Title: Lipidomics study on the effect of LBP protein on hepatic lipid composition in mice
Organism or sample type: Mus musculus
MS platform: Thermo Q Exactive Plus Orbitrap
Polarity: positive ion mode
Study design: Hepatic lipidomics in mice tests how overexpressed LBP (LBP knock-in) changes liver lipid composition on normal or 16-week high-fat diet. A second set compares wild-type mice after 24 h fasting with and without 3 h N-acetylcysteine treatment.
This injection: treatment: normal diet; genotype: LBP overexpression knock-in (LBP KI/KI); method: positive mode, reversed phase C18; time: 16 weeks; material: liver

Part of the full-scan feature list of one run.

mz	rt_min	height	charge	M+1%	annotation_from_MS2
550.2364	0.88	1.8e6	-	-
689.2142	0.90	6.0e6	1	28
1031.3323	0.90	3.2e6	1	42
1193.3854	0.90	2.3e6	1	44
527.1604	0.92	1.9e7	1	20
684.2589	0.92	1.2e7	1	28
230.0968	0.92	5.7e6	1	11	C9H16N3O2S+
269.0890	0.92	5.4e6	-	-
342.1407	0.92	3.3e6	1	16	C12H24NO10+
667.2317	0.92	3.1e6	1	28
707.2247	0.92	2.5e6	1	28
630.1941	0.92	2.5e6	1	30
365.1067	0.94	3.3e7	1	14
522.2051	0.94	2.4e7	1	23
258.1111	0.94	1.5e7	1	9
268.1050	0.94	7.1e6	1	9
250.0944	0.94	6.6e6	1	15
325.1140	0.94	4.2e6	1	15
633.1891	0.94	4.1e6	1	25
360.1512	0.94	3.9e6	1	15
487.1676	0.94	3.5e6	1	26
504.1944	0.94	2.5e6	1	21	C18H34NO15+
505.1782	0.94	2.1e6	1	23
559.1531	0.94	2.0e6	1	20	C20H24N8NaO10+
211.0698	0.94	2.0e6	-	-	C7H12N2O4 [M+Na]+
307.0449	0.96	1.2e8	1	11
291.0710	0.96	3.7e7	1	11
543.1343	0.96	1.6e7	1	23
244.0802	0.96	4.4e6	1	12
252.0787	0.96	4.2e6	-	-
705.1880	0.96	3.4e6	1	33
332.0976	0.96	2.3e6	-	-	C12H15N5NaO5+
480.2798	0.96	1.9e6	1	32
575.1268	0.96	1.8e6	-	-
268.0526	0.98	9.1e6	1	9
533.3276	0.98	5.7e6	1	30
210.1110	0.98	1.9e6	-	-
381.0806	1.00	3.0e7	1	14
280.0930	1.00	9.9e6	1	7	C8H20NO6P [M+Na]+
260.0541	1.00	2.3e6	1	10
281.1967	1.00	1.9e6	1	11
203.0534	1.00	1.8e6	-	-
296.0670	1.02	2.7e7	1	8	C8H20NO6P [M+K]+
295.2127	1.02	1.7e6	-	-
321.0593	1.04	2.0e6	-	-
425.1377	1.11	1.1e7	1	23
387.1816	1.11	6.5e6	1	25
404.2084	1.11	2.4e6	1	27	C22H30NO6+
393.2875	1.16	3.5e6	1	25
376.2608	1.16	2.7e6	1	19
477.3820	1.18	6.0e6	1	29
432.2399	1.18	5.6e6	1	26	C24H34NO6+
463.3661	1.18	2.4e6	1	25
453.1693	1.20	9.4e6	1	24
415.2131	1.20	7.4e6	1	27
460.2713	1.20	4.4e6	1	29
274.2751	1.24	5.1e7	1	17
318.3015	1.24	8.1e6	1	21
288.2908	1.34	1.8e6	1	17
606.2987	1.54	4.3e6	1	35
568.3422	1.56	1.3e7	1	34	LPC 22:6, C30H50NO7P [M+H]+
590.3246	1.59	2.2e6	1	34
526.2952	1.63	4.2e6	1	31	LPE 22:6, C27H44NO7P [M+H]+
582.2982	1.63	3.5e6	1	31
544.3423	1.66	1.6e7	1	31	LPC 20:4, C28H50NO7P [M+H]+
494.3264	1.66	7.8e6	1	27
566.3242	1.66	3.3e6	1	30
558.2981	1.68	5.4e6	1	29
520.3422	1.70	3.0e7	1	30	LPC 18:2, C26H50NO7P [M+H]+
502.2951	1.70	6.1e6	1	29
542.3243	1.72	6.2e6	1	29	C26H50NO7P [M+Na]+
320.2573	1.77	2.1e6	1	19
546.3582	1.81	3.2e6	1	31	LPC 20:3, C28H52NO7P [M+H]+
534.2979	2.06	8.8e6	1	28
496.3418	2.09	1.8e8	1	27	LPC 16:0, C24H50NO7P [M+H]+
518.3240	2.09	2.7e7	1	26
1013.6592	2.09	3.7e6	1	55	C48H100N2NaO14P2+
522.3577	2.13	1.9e7	1	28	LPC 18:1, C26H52NO7P [M+H]+
544.3399	2.13	3.9e6	1	28
454.2948	2.18	1.3e7	1	24	LPE 16:0, C21H44NO7P [M+H]+
480.3108	2.27	4.2e6	1	25	LPE 18:1, C23H46NO7P [M+H]+
601.3378	2.29	3.8e6	1	32
583.3270	2.29	3.6e6	1	30
524.3737	2.91	3.3e7	1	29	LPC 18:0, C26H54NO7P [M+H]+
546.3556	2.91	3.9e6	1	31
482.3264	3.09	1.0e7	1	26
282.2803	3.16	1.0e7	1	19
338.3430	6.11	1.8e6	1	24
804.5576	7.40	2.7e6	1	51	C46H78NO8P [M+H]+
778.5418	7.49	2.0e6	1	47	C44H76NO8P [M+H]+
900.5635	7.56	2.8e6	1	54	PI 38:6, C47H79O13P [M+NH4]+
780.5571	7.56	2.7e6	1	47	C44H78NO8P [M+H]+
854.5732	7.61	4.0e6	1	56	PC 42:10, C50H80NO8P [M+H]+
804.5575	7.63	1.2e7	1	52	C46H78NO8P [M+H]+
808.5153	7.72	7.2e6	1	48	PS 38:6, C44H74NO10P [M+H]+
512.5057	7.72	4.7e6	1	34
830.4981	7.75	1.9e6	1	57	C44H74NO10P [M+Na]+
754.5411	7.82	2.7e6	1	45
881.5180	7.86	1.1e7	1	48
830.5726	7.88	2.3e7	1	52
876.5630	7.88	2.3e7	1	51
599.5060	7.88	1.7e7	1	46
859.5364	7.88	7.8e6	1	54
903.5006	7.88	2.5e6	1	50
904.5909	7.88	1.9e6	1	57
762.5099	7.93	6.5e6	1	48	PE 38:7, C43H72NO8P [M+H]+
780.5567	7.95	1.9e7	1	51	C44H78NO8P [M+H]+
802.5388	7.95	3.4e6	1	52	C44H78NO8P [M+Na]+
902.5786	7.97	5.9e6	1	52	PI 38:5, C47H81O13P [M+NH4]+
625.5221	7.97	3.3e6	1	46
907.5338	7.97	2.8e6	1	53
804.5567	8.00	3.6e6	1	52	PC 38:7, C46H78NO8P [M+H]+
876.8040	8.00	2.8e6	1	56	TG 52:2, C55H102O6 [M+NH4]+
874.7887	8.00	1.8e6	-	-
730.5414	8.02	9.8e6	1	48	C40H77NO8P+
852.5630	8.04	8.6e6	1	50	PI 34:2, C43H79O13P [M+NH4]+
575.5058	8.04	7.9e6	1	40	C37H67O4+
784.5164	8.04	5.2e6	1	43	PS 36:4, C42H74NO10P [M+H]+
857.5187	8.04	4.4e6	1	46
835.5366	8.04	3.6e6	1	50
792.5571	8.09	3.5e6	1	43	C45H79NO8P+
756.5569	8.16	4.7e7	1	47
778.5389	8.16	7.5e6	1	49
878.5783	8.16	1.9e6	1	53
788.5249	8.18	2.2e6	1	50	PE 40:8, C45H74NO8P [M+H]+
806.5724	8.21	4.0e7	1	51	C46H81NO8P+
828.5545	8.21	6.7e6	1	50	C46H80NO8P [M+Na]+
780.5568	8.23	5.7e7	1	50	C44H78NO8P [M+H]+
802.5389	8.23	1.1e7	1	51	C44H78NO8P [M+Na]+
738.5101	8.27	6.4e6	1	47	PE 36:5, C41H72NO8P [M+H]+
876.8040	8.27	4.5e6	1	51	TG 52:2, C55H102O6 [M+NH4]+
874.7889	8.27	3.1e6	-	-
878.5788	8.34	3.4e6	1	51	PI 36:3, C45H81O13P [M+NH4]+
601.5220	8.34	2.6e6	1	46
883.5345	8.34	2.2e6	1	47
782.5727	8.39	4.6e7	1	50
804.5548	8.39	7.1e6	1	50
768.5575	8.41	3.1e6	1	52
714.5105	8.46	3.0e6	1	46	PE 34:3, C39H72NO8P [M+H]+
832.5887	8.48	2.0e6	1	52	PC 40:7, C48H82NO8P [M+H]+
764.5258	8.51	2.7e6	1	48	PE 38:6, C43H74NO8P [M+H]+
738.5106	8.55	3.8e6	1	45	PE 36:5, C41H72NO8P [M+H]+
778.5390	8.58	7.6e6	1	45
876.8047	8.58	2.6e6	-	-
756.5571	8.60	4.5e7	1	47	C42H78NO8P [M+H]+
744.5571	8.62	9.4e6	1	43	C41H78NO8P [M+H]+
828.5541	8.67	6.2e7	1	51	C46H80NO8P [M+Na]+
844.5280	8.67	5.7e6	1	63
829.0562	8.67	5.7e6	1	19
897.5466	8.67	3.1e6	-	-
817.5611	8.67	2.2e6	2	76
806.5724	8.69	1.0e9	1	52	C46H81NO8P+
1612.1359	8.69	2.4e7	1	100
201.6399	8.69	1.2e7	2	15
1634.1183	8.69	6.8e6	1	118
201.8906	8.69	6.4e6	-	-
201.6460	8.69	5.4e6	-	-
1231.3360	8.69	3.8e6	2	144
201.8967	8.69	2.8e6	-	-
1623.6251	8.69	2.5e6	2	98
740.5266	8.69	1.8e6	-	-	PE 36:4, C41H74NO8P [M+H]+
928.5929	8.71	4.1e6	1	52	PI 40:6, C49H83O13P [M+NH4]+
651.5386	8.71	2.6e6	1	51	C43H72O5 [M+H-H2O]+
896.5423	8.73	5.2e6	-	-
770.5726	8.73	4.2e6	1	52	C43H81NO8P+
832.5883	8.80	9.7e7	1	54	C48H82NO8P [M+H]+
854.5704	8.80	1.4e7	1	51	C48H82NO8P [M+Na]+
703.5781	8.82	8.5e7	1	43
725.5600	8.82	1.0e7	1	46
706.5414	8.84	1.0e7	1	42	PC 30:0, C38H76NO8P [M+H]+
836.5467	8.87	4.8e7	1	52	PS 40:6, C46H78NO10P [M+H]+
369.3530	8.87	3.7e6	-	-	C27H45+
858.5290	8.89	4.9e6	1	65	C46H78NO10P [M+Na]+
792.5567	8.89	2.6e6	1	51
714.5099	8.89	1.9e6	1	41	PE 34:3, C39H72NO8P [M+H]+
577.5212	8.91	2.3e6	1	37	C37H70O5 [M+H-H2O]+
754.5385	8.96	2.0e7	1	44
536.1675	8.96	6.0e6	1	48
770.5127	8.96	2.1e6	-	-
732.5565	8.98	3.0e8	1	44
786.5068	8.98	7.6e6	1	52
1496.0729	8.98	3.1e6	1	88
764.5254	9.00	2.2e8	1	48	PE 38:6, C43H74NO8P [M+H]+
1546.0888	9.00	1.5e7	1	102
1514.1196	9.00	9.2e6	1	95
1651.0826	9.00	6.1e6	1	111
1528.0429	9.00	4.5e6	1	117
782.1777	9.00	2.0e6	-	-
623.5050	9.00	1.7e6	1	52	C41H68O5 [M+H-H2O]+
782.5720	9.02	1.5e9	1	48
904.5938	9.02	8.5e7	1	49
627.5374	9.02	5.7e7	1	43
887.5673	9.02	2.9e7	1	49
1564.1355	9.02	2.6e7	1	113
1669.1328	9.02	2.7e6	1	107
932.6252	9.02	2.4e6	1	40
909.5499	9.04	5.6e6	1	60
1590.1504	9.04	3.8e6	1	155
1541.1364	9.04	3.0e6	-	-
808.5878	9.07	1.3e8	1	49
804.5539	9.07	1.8e7	1	52
466.5366	9.09	7.9e6	1	42
820.5289	9.09	2.0e6	-	-
790.5411	9.11	3.8e7	1	52
830.5702	9.11	1.4e7	1	51
820.5880	9.11	3.7e6	1	52
846.5439	9.11	1.9e6	1	56
834.6032	9.15	2.9e6	1	45	PC 40:6, C48H84NO8P [M+H]+
540.5372	9.17	4.2e6	1	42
577.5215	9.17	2.7e6	1	42	C37H69O4+
766.5630	9.17	2.4e6	1	49	PG 34:1, C40H77O10P [M+NH4]+
834.5298	9.17	2.3e6	-	-
780.5542	9.19	5.6e7	1	44	C42H80NO8P [M+Na]+
812.5470	9.19	2.0e7	1	52
880.5947	9.19	6.5e6	1	49	PI 36:2, C45H83O13P [M+NH4]+
603.5370	9.19	5.8e6	1	51
863.5691	9.19	2.4e6	1	54
758.5724	9.21	1.9e9	1	47	C42H81NO8P+
1516.1359	9.21	7.3e7	1	94
1538.1178	9.21	7.2e6	1	99
1159.3381	9.21	3.6e6	2	141
769.5645	9.21	3.1e6	2	108
1538.6205	9.21	2.2e6	1	57
1543.6011	9.21	2.1e6	2	139
1570.1085	9.21	1.9e6	1	103
1542.1488	9.24	4.3e6	1	59
301.5432	9.24	2.6e6	-	-
1148.3480	9.24	2.0e6	2	114
796.5285	9.26	4.7e6	1	56
781.0565	9.26	4.7e6	1	19
848.5427	9.26	3.5e6	1	50
820.5882	9.28	8.4e6	1	51	C47H83NO8P+
690.5100	9.30	2.7e6	1	42
705.5939	9.30	2.3e6	1	53	C39H82N2O6P+
784.5880	9.32	1.5e8	1	50
806.5705	9.32	2.1e7	1	49
822.5443	9.32	2.1e6	1	43
740.5259	9.35	1.0e8	1	45	PE 36:4, C41H74NO8P [M+H]+
762.5076	9.35	1.4e7	1	49	C41H74NO8P [M+Na]+
1480.0425	9.35	3.3e6	1	78
792.5936	9.37	2.5e6	1	45	PC O-38:6, C46H82NO7P [M+H]+
766.5416	9.44	4.2e7	1	49	PE 38:5, C43H76NO8P [M+H]+
788.5209	9.44	6.5e6	1	46
720.5576	9.44	3.4e6	1	44	C39H79NO8P+
796.5884	9.44	3.4e6	1	51
834.6034	9.44	2.8e6	1	52	PC 40:6, C48H84NO8P [M+H]+
830.5705	9.46	6.5e6	1	52
808.5877	9.48	3.4e7	1	50
906.6103	9.48	9.3e6	1	54	PI 38:3, C47H85O13P [M+NH4]+
629.5536	9.48	6.8e6	1	44
911.5656	9.48	4.2e6	1	50
889.5835	9.48	3.0e6	1	58
784.5884	9.52	2.5e8	1	49
806.5703	9.52	3.5e7	1	48
822.5442	9.52	3.7e6	1	50
766.5780	9.52	2.7e6	1	52	C44H81NO7P+
874.5580	9.52	2.2e6	1	50
716.5257	9.55	4.6e7	1	42	PE 34:2, C39H74NO8P [M+H]+
746.5728	9.55	1.8e7	1	45	C41H80NO8P [M+H]+
738.5079	9.55	7.9e6	1	46	C39H74NO8P [M+Na]+
748.5311	9.55	4.3e6	1	55
810.6037	9.62	1.5e7	1	50	C46H84NO8P [M+H]+
796.5884	9.62	8.4e6	1	52	C45H83NO8P+
832.5863	9.62	3.5e6	1	53
818.5705	9.62	2.1e6	1	52
876.8040	9.64	1.8e7	-	-
742.5418	9.64	1.8e7	1	46	PE 36:3, C41H76NO8P [M+H]+
782.5731	9.64	8.2e6	1	50
764.5242	9.64	6.4e6	1	45	C41H76NO8P [M+Na]+
852.8039	9.64	3.2e6	-	-
768.5942	9.73	2.9e6	1	47	PC O-36:4, C44H82NO7P [M+H]+
766.5421	9.75	6.4e6	1	47	PE 38:5, C43H76NO8P [M+H]+
794.6098	9.80	3.0e6	1	52	C46H84NO7P [M+H]+
772.5885	9.82	1.4e7	1	46	C43H82NO8P [M+H]+
794.5700	9.82	2.6e6	1	45	C43H82NNaO8P+
742.5416	9.84	6.0e6	1	45	PE 36:3, C41H76NO8P [M+H]+
906.6101	9.84	2.8e6	1	50	PI 38:3, C47H85O13P [M+NH4]+
629.5538	9.84	2.2e6	1	46
834.6039	9.87	1.7e8	1	53	C48H84NO8P [M+H]+
856.5856	9.87	3.1e7	1	52
810.6041	9.87	8.6e6	1	49	C46H84NO8P [M+H]+
872.5597	9.87	3.9e6	1	54
924.5740	9.87	3.6e6	1	46
860.6197	9.87	3.3e6	1	61
208.6476	9.87	1.9e6	2	14
724.5311	9.91	6.8e6	1	48
746.5133	9.91	1.7e6	1	48
768.5572	9.93	1.8e6	-	-
754.5419	9.96	3.2e6	1	47	C42H77NO8P+
687.4998	9.96	2.4e6	1	47
750.5467	9.96	1.8e6	1	51
734.5732	10.05	1.1e8	1	46
756.5552	10.05	1.8e7	1	45
824.5429	10.05	3.1e6	1	46
772.5289	10.05	2.2e6	1	50
731.6101	10.09	6.2e6	1	42	C41H84N2O6P+
850.5580	10.09	5.5e6	1	50
610.1873	10.12	1.1e7	1	53
798.5440	10.12	4.9e6	1	54
798.6040	10.12	3.1e6	1	45	C45H84NO8P [M+H]+
782.5700	10.14	6.1e7	1	46	C42H82NNaO8P+
1520.1676	10.14	2.9e7	1	94
1542.1502	10.14	8.6e6	1	100
783.0716	10.14	5.2e6	1	18
1162.3617	10.14	4.0e6	2	177
771.5775	10.14	3.0e6	2	97
1532.1586	10.14	2.2e6	-	-
1543.6545	10.14	1.9e6	2	200
760.5883	10.16	1.1e9	1	46	C42H82NO8P [M+H]+
1570.1840	10.18	1.1e7	1	94
1552.1355	10.18	2.9e6	1	98
1592.1659	10.18	1.8e6	1	118
810.6033	10.20	3.8e8	1	52	C46H84NO8P [M+H]+
792.5567	10.20	5.0e7	1	50	PE 40:6, C45H78NO8P [M+H]+
814.5378	10.20	5.2e6	1	63
202.6475	10.20	4.2e6	2	17
1620.1986	10.20	2.9e6	1	118
202.6535	10.20	2.4e6	-	-
202.8983	10.20	2.0e6	-	-
807.5778	10.20	2.0e6	2	109
1602.1510	10.20	1.8e6	-	-
832.5853	10.22	2.9e7	1	49
836.6190	10.22	1.5e7	1	51
848.5594	10.22	3.2e6	1	41
900.5731	10.25	2.0e6	1	59
494.5678	10.29	1.6e7	1	37
560.5036	10.34	2.6e6	1	39
663.4994	10.34	1.7e6	1	40
538.5218	10.34	1.7e6	1	40	Cer 34:1;O2, C34H67NO3 [M+H]+
786.6038	10.41	6.2e8	1	49	PC 36:2, C44H84NO8P [M+H]+
808.5853	10.41	6.7e7	1	49
812.6189	10.41	1.5e7	1	52	C46H87NO8P+
1572.1992	10.41	9.7e6	1	98
876.5733	10.41	6.3e6	1	52
824.5594	10.41	5.5e6	1	53
809.0870	10.41	5.5e6	1	24
1594.1814	10.41	5.2e6	1	111
1201.3856	10.41	2.8e6	2	168
797.5919	10.41	2.6e6	2	80
663.4568	10.43	2.9e7	1	47
764.5774	10.43	1.7e7	1	55
708.5152	10.43	1.6e7	1	48
680.4834	10.43	1.3e7	1	45
750.5618	10.43	1.2e7	1	53
758.5728	10.45	8.1e6	1	45	PC 34:2, C42H80NO8P [M+H]+
782.5721	10.45	6.2e6	1	46	C42H82NNaO8P+
806.5736	10.45	4.5e6	1	50
685.4387	10.45	3.9e6	1	53
834.6017	10.45	3.8e6	1	38	C46H86NNaO8P+
784.5872	10.45	3.6e6	1	40
848.6190	10.45	2.6e6	1	56
707.4936	10.45	1.8e6	-	-
718.5414	10.49	1.3e7	1	42	PE 34:1, C39H76NO8P [M+H]+
740.5236	10.49	2.4e6	1	47	C39H76NO8P [M+Na]+
768.5569	10.53	2.0e8	1	49
1536.1053	10.53	9.6e6	1	96
627.5381	10.53	2.0e6	-	-
806.5113	10.53	2.0e6	1	48
790.5384	10.56	2.1e7	1	48
794.5726	10.56	4.8e6	1	50	PE 40:5, C45H80NO8P [M+H]+
1558.0865	10.56	4.0e6	1	98
774.6036	10.56	3.0e6	1	46
812.5206	10.58	3.4e6	1	47
639.4991	10.65	5.0e6	1	42
634.5438	10.65	2.7e6	1	44
1482.9098	10.67	2.1e6	1	80
1504.8913	10.67	1.7e6	1	77
812.6198	10.69	6.7e7	1	51	C46H87NO8P+
834.6018	10.69	1.3e7	1	53
744.5573	10.74	2.8e7	1	47
774.6040	10.74	9.0e6	1	48
1456.8941	10.74	6.5e6	1	84
1478.8758	10.74	5.2e6	1	81
776.5625	10.74	2.8e6	1	53	C45H79NO7P+
1473.9208	10.74	1.8e6	1	78
766.5394	10.76	6.1e6	1	48
876.8046	10.76	2.5e6	1	50	TG 52:2, C55H102O6 [M+NH4]+
824.6202	10.79	2.9e6	1	55	C47H86NO8P [M+H]+
720.5940	10.79	2.8e6	1	50	C40H83NO7P+
800.6203	10.79	1.8e6	1	61	C45H86NO8P [M+H]+
746.6097	10.83	3.0e6	1	46
663.4997	10.88	7.0e6	1	45
679.4740	10.88	2.2e6	1	49
658.5446	10.90	3.9e6	1	46	DG 38:6, C41H68O5 [M+NH4]+
689.5155	10.92	2.4e6	1	46
800.6205	10.99	5.4e6	1	49	C45H86NO8P [M+H]+
862.6365	11.02	3.0e6	1	56	C50H88NO8P [M+H]+
770.5736	11.04	4.9e6	1	47	PE 38:3, C43H80NO8P [M+H]+
812.6205	11.06	2.5e6	1	51	PC 38:3, C46H86NO8P [M+H]+
684.2069	11.11	1.2e7	1	63
752.5630	11.11	3.5e6	1	48
782.5733	11.13	2.6e6	1	45
762.6047	11.23	9.6e6	1	45	C42H85NO8P+
639.4993	11.27	6.7e6	1	45
785.6572	11.27	3.9e6	1	50	SM 40:2;O2, C45H89N2O6P [M+H]+
634.5440	11.27	3.2e6	1	38
655.4736	11.27	1.8e6	1	42
665.5150	11.30	2.6e6	1	41
788.6198	11.32	8.4e7	1	49	C44H86NO8P [M+H]+
810.6015	11.32	1.8e7	1	51
